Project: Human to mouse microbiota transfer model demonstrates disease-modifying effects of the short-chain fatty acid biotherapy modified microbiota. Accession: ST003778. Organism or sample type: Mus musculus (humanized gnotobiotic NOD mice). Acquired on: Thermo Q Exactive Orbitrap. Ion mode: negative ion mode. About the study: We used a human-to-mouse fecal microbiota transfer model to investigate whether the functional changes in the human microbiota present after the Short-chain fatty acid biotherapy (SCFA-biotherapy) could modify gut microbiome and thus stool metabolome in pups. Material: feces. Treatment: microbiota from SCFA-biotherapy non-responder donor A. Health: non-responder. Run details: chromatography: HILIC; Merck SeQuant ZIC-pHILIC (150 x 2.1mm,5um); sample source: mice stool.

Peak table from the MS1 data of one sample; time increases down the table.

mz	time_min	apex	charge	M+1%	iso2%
369.1915	4.97	1.3e6	-	-	-
316.1872	4.97	1.2e6	-	-	-
389.2519	4.97	1.2e6	-	-	-
339.1794	4.97	1.1e6	-	-	-
421.1615	4.97	1.1e6	-	-	-
211.0813	4.97	1.0e6	-	-	-
332.1163	4.97	9.9e5	-	-	-
315.1573	4.97	8.4e5	-	-	-
202.5956	4.97	8.2e5	-	-	-
167.0201	4.97	7.1e5	-	-	-
435.1770	4.97	6.3e5	-	-	-
379.2490	4.99	2.3e6	-	-	-
254.1024	4.99	1.2e6	-	-	-
351.2175	4.99	1.1e6	-	-	-
308.1148	4.99	1.0e6	-	-	-
493.2303	4.99	9.5e5	-	-	-
294.1465	4.99	9.1e5	-	-	-
356.1831	4.99	8.7e5	-	-	-
185.1058	5.00	1.7e6	-	-	-
353.1722	5.00	1.6e6	-	-	-
112.9991	5.00	9.4e5	-	-	-
180.1080	5.00	8.3e5	-	-	-
267.2331	5.00	5.6e5	-	-	-
321.1459	5.02	1.4e6	-	-	-
224.0927	5.02	9.5e5	-	-	-
377.2179	5.02	8.4e5	-	-	-
256.0650	5.02	7.0e5	-	-	-
479.2996	5.02	5.5e5	-	-	-
334.1311	5.02	4.9e5	-	-	-
338.1240	5.02	4.7e5	-	-	-
276.0890	5.02	4.4e5	-	-	-
407.1481	5.02	4.2e5	-	-	-
426.1595	5.04	1.5e6	1	33	-
318.0986	5.04	6.1e5	-	-	-
213.0770	5.04	5.4e5	-	-	-
353.2696	5.04	5.3e5	-	-	-
349.0929	5.04	5.0e5	-	-	-
336.1453	5.04	3.8e5	-	-	-
112.9772	5.05	1.3e6	-	-	-
222.5988	5.05	5.6e5	-	-	-
466.3046	5.05	5.3e5	-	-	-
328.2363	5.05	4.7e5	-	-	-
389.1394	5.05	4.2e5	-	-	-
112.9715	5.07	1.7e6	-	-	-
112.9964	5.07	1.5e6	-	-	-
347.1356	5.07	1.1e6	-	-	-
325.0930	5.07	8.9e5	-	-	-
212.5761	5.07	8.2e5	-	-	-
531.2934	5.07	7.1e5	-	-	-
256.0827	5.07	7.1e5	-	-	-
478.2934	5.07	6.1e5	-	-	-
243.0881	5.07	6.0e5	-	-	-
394.1701	5.07	5.1e5	-	-	-
209.0456	5.07	4.4e5	-	-	-
365.1356	5.08	8.2e5	-	-	-
387.1774	5.08	6.6e5	-	-	-
112.9780	5.10	1.4e6	-	-	-
237.0775	5.10	6.2e5	-	-	-
347.0777	5.11	5.6e5	-	-	-
584.3560	5.11	5.6e5	-	-	-
315.1582	5.11	5.3e5	-	-	-
355.1515	5.11	5.0e5	-	-	-
282.0979	5.11	4.5e5	-	-	-
314.1250	5.11	4.1e5	-	-	-
232.0637	5.11	3.7e5	-	-	-
378.1188	5.13	8.5e5	-	-	-
619.4212	5.13	7.4e5	-	-	-
131.0713	5.13	7.1e5	-	-	-
270.0981	5.13	6.9e5	-	-	-
348.1089	5.13	6.5e5	-	-	-
472.3509	5.13	6.4e5	-	-	-
597.2394	5.13	6.0e5	-	-	-
304.0827	5.13	5.4e5	-	-	-
331.1755	5.13	4.9e5	-	-	-
315.0512	5.13	4.3e5	-	-	-
271.1191	5.13	3.7e5	-	-	-
345.1009	5.13	3.7e5	-	-	-
208.0976	5.13	3.6e5	-	-	-
236.0564	5.14	1.6e6	-	-	-
238.0721	5.14	9.4e5	-	-	-
549.2370	5.14	6.9e5	-	-	-
446.2053	5.14	6.8e5	-	-	-
333.1470	5.14	6.6e5	-	-	-
341.0873	5.14	5.5e5	-	-	-
462.2981	5.14	4.6e5	-	-	-
319.5764	5.14	4.2e5	-	-	-
263.1289	5.14	4.1e5	-	-	-
90.9712	5.14	3.6e5	-	-	-
343.1517	5.14	3.3e5	-	-	-
112.9734	5.16	1.4e6	-	-	-
287.1504	5.16	1.3e6	-	-	-
304.6148	5.16	1.1e6	-	-	-
250.0722	5.16	8.6e5	-	-	-
267.0873	5.16	6.6e5	-	-	-
362.1246	5.16	5.8e5	-	-	-
605.4053	5.16	5.6e5	-	-	-
280.0825	5.16	5.6e5	-	-	-
372.2176	5.16	5.3e5	-	-	-
406.1617	5.16	4.6e5	-	-	-
373.1628	5.16	4.0e5	-	-	-
313.0922	5.16	3.9e5	-	-	-
299.1271	5.16	3.6e5	-	-	-
236.0924	5.16	3.4e5	-	-	-
293.1509	5.17	1.1e6	-	-	-
639.1555	5.17	7.5e5	-	-	-
616.2219	5.17	6.1e5	-	-	-
287.0563	5.17	4.8e5	-	-	-
254.0666	5.17	4.6e5	-	-	-
451.3424	5.17	4.5e5	-	-	-
339.1075	5.17	4.4e5	-	-	-
279.0517	5.17	4.4e5	-	-	-
138.0561	5.17	3.5e5	-	-	-
304.0688	5.17	3.3e5	-	-	-
229.1445	5.19	1.0e6	-	-	-
244.0825	5.19	9.2e5	-	-	-
263.0581	5.19	4.9e5	-	-	-
243.0510	5.19	4.3e5	-	-	-
320.1142	5.19	4.1e5	-	-	-
290.1024	5.19	4.1e5	-	-	-
224.0564	5.19	3.3e5	-	-	-
114.0559	5.19	3.1e5	-	-	-
293.1155	5.19	2.4e5	-	-	-
268.0828	5.20	7.0e5	-	-	-
301.1439	5.20	6.7e5	-	-	-
276.0881	5.20	5.2e5	-	-	-
321.0988	5.20	4.0e5	-	-	-
312.1443	5.20	3.5e5	-	-	-
185.0817	5.20	3.0e5	-	-	-
249.0424	5.20	2.9e5	-	-	-
266.1035	5.22	5.1e5	-	-	-
245.0487	5.22	5.0e5	-	-	-
315.1441	5.22	4.7e5	-	-	-
229.1192	5.22	4.3e5	-	-	-
361.1627	5.22	3.8e5	-	-	-
404.1944	5.22	3.7e5	-	-	-
169.0982	5.22	3.5e5	-	-	-
253.0713	5.23	1.2e6	-	-	-
269.1028	5.23	8.6e5	-	-	-
283.0824	5.23	5.6e5	-	-	-
306.0983	5.23	4.8e5	-	-	-
212.0927	5.23	4.1e5	-	-	-
304.1188	5.23	3.9e5	-	-	-
609.1465	5.23	3.8e5	-	-	-
281.1151	5.23	3.6e5	-	-	-
489.3227	5.23	2.9e5	-	-	-
293.0670	5.25	1.4e6	-	-	-
309.1461	5.25	6.8e5	-	-	-
210.0771	5.25	6.4e5	-	-	-
208.0620	5.25	6.4e5	-	-	-
255.0513	5.25	5.9e5	-	-	-
467.3374	5.25	5.8e5	-	-	-
322.0933	5.25	5.7e5	-	-	-
367.1025	5.25	5.3e5	-	-	-
181.0507	5.25	4.5e5	-	-	-
225.1609	5.25	4.0e5	-	-	-
298.0707	5.25	3.5e5	-	-	-
242.0666	5.25	2.8e5	-	-	-
295.0821	5.26	1.3e6	-	-	-
223.0616	5.26	5.8e5	-	-	-
350.1246	5.26	5.1e5	-	-	-
230.1033	5.26	4.5e5	-	-	-
225.0770	5.26	4.5e5	-	-	-
297.0408	5.26	4.3e5	-	-	-
351.1083	5.26	3.6e5	-	-	-
370.0958	5.26	3.4e5	-	-	-
275.0779	5.26	3.1e5	-	-	-
352.1409	5.26	2.8e5	-	-	-
149.0608	5.26	2.5e5	-	-	-
257.0671	5.28	8.2e5	-	-	-
225.0880	5.28	5.5e5	-	-	-
363.1460	5.28	5.2e5	-	-	-
218.0465	5.28	2.3e5	-	-	-
324.1083	5.29	5.5e5	-	-	-
557.3284	5.29	4.5e5	-	-	-
188.9515	5.29	4.1e5	-	-	-
380.0992	5.29	4.0e5	-	-	-
180.0665	5.29	3.8e5	-	-	-
391.2853	5.29	3.3e5	-	-	-
365.0865	5.29	3.1e5	-	-	-
287.0929	5.29	2.8e5	-	-	-
490.3613	5.31	1.6e6	1	23	-
112.9725	5.31	8.6e5	-	-	-
198.0771	5.31	8.0e5	-	-	-
359.1246	5.31	3.8e5	-	-	-
183.1026	5.31	3.4e5	-	-	-
172.0980	5.31	2.9e5	-	-	-
338.1245	5.31	2.6e5	-	-	-
311.0773	5.32	7.5e5	-	-	-
158.0822	5.32	7.0e5	-	-	-
228.0877	5.32	5.4e5	-	-	-
335.0776	5.32	4.3e5	-	-	-
186.1136	5.32	3.8e5	-	-	-
285.0978	5.32	3.5e5	-	-	-
231.0510	5.32	3.1e5	-	-	-
440.2701	5.32	3.0e5	-	-	-
517.3526	5.34	2.9e5	-	-	-
263.1291	5.34	2.8e5	-	-	-
288.0548	5.34	2.5e5	-	-	-
187.0975	5.34	2.1e5	-	-	-
125.8998	5.35	6.6e5	-	-	-
190.0538	5.35	4.5e5	-	-	-
194.0481	5.35	2.8e5	-	-	-
315.1584	5.35	2.2e5	-	-	-
291.6456	5.37	3.3e5	-	-	-
281.0456	5.37	3.0e5	-	-	-
243.1267	5.37	2.9e5	-	-	-
235.1702	5.37	2.2e5	-	-	-
87.0086	5.37	2.2e5	-	-	-
123.9019	5.38	1.1e6	-	-	-
459.3755	5.38	5.6e5	-	-	-
252.1354	5.38	4.9e5	-	-	-
213.0404	5.38	3.1e5	-	-	-
435.3472	5.38	2.3e5	-	-	-
292.1188	5.38	2.3e5	-	-	-
112.9726	5.40	1.3e6	-	-	-
394.1139	5.40	3.1e5	-	-	-
130.0871	5.40	2.7e5	-	-	-
112.9994	5.41	1.6e6	-	-	-
96.9697	5.41	4.0e5	-	-	-
637.3076	5.41	3.3e5	-	-	-
245.5648	5.41	2.8e5	-	-	-
181.0688	5.41	2.2e5	-	-	-
516.2830	5.43	4.1e5	-	-	-
406.1607	5.43	3.4e5	-	-	-
331.1515	5.43	2.7e5	-	-	-
335.1254	5.43	2.2e5	-	-	-
163.0399	5.43	2.1e5	-	-	-
273.1346	5.45	3.8e5	-	-	-
173.0454	5.45	2.7e5	-	-	-
345.2277	5.45	2.5e5	-	-	-
362.1244	5.46	3.4e5	-	-	-
203.0832	5.46	2.0e5	-	-	-
280.1187	5.48	2.4e5	-	-	-
215.1289	5.49	4.4e5	-	-	-
288.1553	5.49	3.2e5	-	-	-
314.1250	5.49	3.1e5	-	-	-
373.1628	5.49	2.5e5	-	-	-
312.1445	5.49	2.5e5	-	-	-
287.0567	5.51	2.7e5	-	-	-
620.4239	5.51	2.1e5	-	-	-
267.1231	5.51	2.0e5	-	-	-
351.1552	5.52	2.2e5	-	-	-
202.0752	5.54	2.1e5	-	-	-
166.0545	5.55	1.1e6	-	-	-
174.0973	5.55	2.6e5	-	-	-
338.0883	5.55	2.5e5	-	-	-
340.1582	5.55	2.0e5	-	-	-
241.1078	5.57	4.0e5	-	-	-
101.0243	5.57	2.5e5	-	-	-
501.3581	5.57	2.2e5	-	-	-
182.0823	5.60	2.7e5	-	-	-
138.0197	5.60	2.3e5	-	-	-
297.1351	5.60	2.2e5	-	-	-
227.1395	5.60	2.1e5	-	-	-
345.1678	5.60	2.0e5	-	-	-
372.2154	5.61	2.1e5	-	-	-
333.1913	5.63	2.6e5	-	-	-
259.1303	5.63	2.4e5	-	-	-
380.1803	5.63	2.4e5	-	-	-
353.1360	5.63	2.4e5	-	-	-
363.2175	5.63	2.2e5	-	-	-
279.2169	5.63	2.0e5	-	-	-
222.0907	5.64	2.8e5	-	-	-
368.1344	5.64	2.3e5	-	-	-
387.1774	5.64	2.3e5	-	-	-
476.2247	5.64	2.2e5	-	-	-
279.2488	5.64	2.1e5	-	-	-
304.1178	5.66	2.6e5	-	-	-
549.2369	5.66	2.2e5	-	-	-
229.1083	5.67	2.1e5	-	-	-
377.1358	5.67	2.1e5	-	-	-
101.0242	5.67	2.0e5	-	-	-
223.1088	5.69	3.9e5	-	-	-
409.2227	5.69	2.7e5	-	-	-
112.9536	5.69	2.0e5	-	-	-
298.1323	5.70	4.9e5	-	-	-
130.0871	5.70	2.9e5	-	-	-
170.0823	5.72	3.7e5	-	-	-
340.1036	5.72	2.9e5	-	-	-
265.1194	5.72	2.5e5	-	-	-
269.1391	5.72	2.5e5	-	-	-
112.9772	5.73	1.3e6	-	-	-
344.2160	5.73	3.1e5	-	-	-
516.2838	5.73	2.6e5	-	-	-
373.1626	5.73	2.2e5	-	-	-
637.3080	5.75	3.1e5	-	-	-
528.2637	5.75	3.0e5	-	-	-
113.0015	5.76	6.6e5	-	-	-
620.4247	5.76	2.6e5	-	-	-
291.6454	5.78	2.9e5	-	-	-
319.1314	5.78	2.9e5	-	-	-
277.1212	5.78	2.5e5	-	-	-
154.0623	5.78	2.2e5	-	-	-
114.0559	5.78	2.2e5	-	-	-
333.1468	5.78	2.0e5	-	-	-
345.2278	5.79	3.0e5	-	-	-
451.2195	5.81	3.5e5	-	-	-
425.2178	5.81	3.4e5	-	-	-
245.0482	5.81	3.1e5	-	-	-
363.2173	5.81	2.7e5	-	-	-
347.1863	5.81	2.5e5	-	-	-
395.2066	5.81	2.1e5	-	-	-
343.1511	5.82	2.9e5	-	-	-
357.1898	5.82	2.8e5	-	-	-
301.0730	5.82	2.6e5	-	-	-
335.1249	5.82	2.4e5	-	-	-
203.1288	5.82	2.2e5	-	-	-
268.1185	5.82	2.1e5	-	-	-
112.9987	5.84	1.5e6	-	-	-
112.9703	5.84	1.2e6	-	-	-
201.0767	5.84	3.0e5	-	-	-
285.1122	5.84	2.6e5	-	-	-
155.0713	5.84	2.6e5	-	-	-
366.2363	5.84	2.4e5	-	-	-
185.0818	5.84	2.0e5	-	-	-
272.1135	5.84	2.0e5	-	-	-
316.1023	5.84	2.0e5	-	-	-
255.0874	5.85	4.9e5	-	-	-
291.0871	5.85	2.6e5	-	-	-
279.0515	5.85	2.6e5	-	-	-
315.0510	5.85	2.6e5	-	-	-
361.1619	5.85	2.5e5	-	-	-
351.1560	5.85	2.5e5	-	-	-
237.1134	5.85	2.4e5	-	-	-
405.1598	5.85	2.3e5	-	-	-
251.1133	5.85	2.0e5	-	-	-
283.1305	5.85	2.0e5	-	-	-
272.0925	5.87	3.6e5	-	-	-
299.1267	5.87	3.4e5	-	-	-
366.1188	5.87	3.3e5	-	-	-
163.0400	5.87	2.8e5	-	-	-
216.0875	5.87	2.5e5	-	-	-
397.1605	5.87	2.2e5	-	-	-
201.1244	5.88	7.8e5	-	-	-
115.0763	5.88	7.3e5	-	-	-
252.0598	5.88	4.1e5	-	-	-
143.0713	5.88	3.7e5	-	-	-
183.0662	5.88	3.6e5	-	-	-
193.0506	5.88	3.5e5	-	-	-
201.1138	5.88	3.1e5	-	-	-
265.1194	5.88	2.9e5	-	-	-
182.0822	5.88	2.9e5	-	-	-
183.0492	5.88	2.8e5	-	-	-
279.0997	5.88	2.4e5	-	-	-
314.1244	5.88	2.2e5	-	-	-
218.0464	5.88	2.2e5	-	-	-
540.2559	5.90	3.4e5	-	-	-
188.9516	5.90	3.4e5	-	-	-
275.0773	5.90	3.2e5	-	-	-
364.1033	5.90	3.1e5	-	-	-
362.1241	5.90	2.8e5	-	-	-
190.9486	5.90	2.7e5	-	-	-
153.0193	5.90	2.6e5	-	-	-
361.0928	5.90	2.6e5	-	-	-
279.1228	5.90	2.5e5	-	-	-
320.0778	5.90	2.5e5	-	-	-
435.1767	5.90	2.4e5	-	-	-
261.1138	5.90	2.2e5	-	-	-
300.1929	5.90	2.1e5	-	-	-
381.1914	5.91	4.4e5	-	-	-
232.0624	5.91	3.6e5	-	-	-
294.1792	5.91	2.9e5	-	-	-
316.0844	5.91	2.6e5	-	-	-
143.0348	5.91	2.5e5	-	-	-
281.1023	5.91	2.3e5	-	-	-
239.1036	5.91	2.2e5	-	-	-
289.1113	5.93	2.5e6	1	12	-
182.0458	5.93	2.3e6	-	-	-
267.0510	5.93	9.9e5	-	-	-
195.0299	5.93	4.6e5	-	-	-
258.0979	5.93	3.2e5	-	-	-
226.1083	5.93	3.0e5	-	-	-
266.1033	5.93	2.9e5	-	-	-
273.1342	5.93	2.4e5	-	-	-
380.2156	5.93	2.2e5	-	-	-
257.1025	5.93	2.1e5	-	-	-
307.0713	5.94	8.8e5	-	-	-
209.0819	5.94	6.4e5	-	-	-
312.1088	5.94	4.5e5	-	-	-
297.0978	5.94	4.2e5	-	-	-
224.0564	5.94	3.2e5	-	-	-
351.1075	5.94	2.7e5	-	-	-
347.0770	5.94	2.7e5	-	-	-
112.9937	5.96	2.0e6	-	-	-
151.0399	5.96	6.3e5	-	-	-
299.0561	5.96	4.3e5	-	-	-
308.0768	5.96	3.8e5	-	-	-
504.1772	5.96	3.6e5	-	-	-
215.0926	5.96	2.9e5	-	-	-
332.1143	5.96	2.8e5	-	-	-
168.0666	5.96	2.5e5	-	-	-
199.0976	5.96	2.4e5	-	-	-
207.0120	5.96	2.3e5	-	-	-
263.0231	5.96	2.3e5	-	-	-
305.0875	5.96	2.3e5	-	-	-
305.0675	5.96	2.2e5	-	-	-
256.1185	5.97	1.1e6	-	-	-
231.1348	5.97	4.3e5	-	-	-
195.0666	5.97	3.4e5	-	-	-
318.0981	5.97	3.3e5	-	-	-
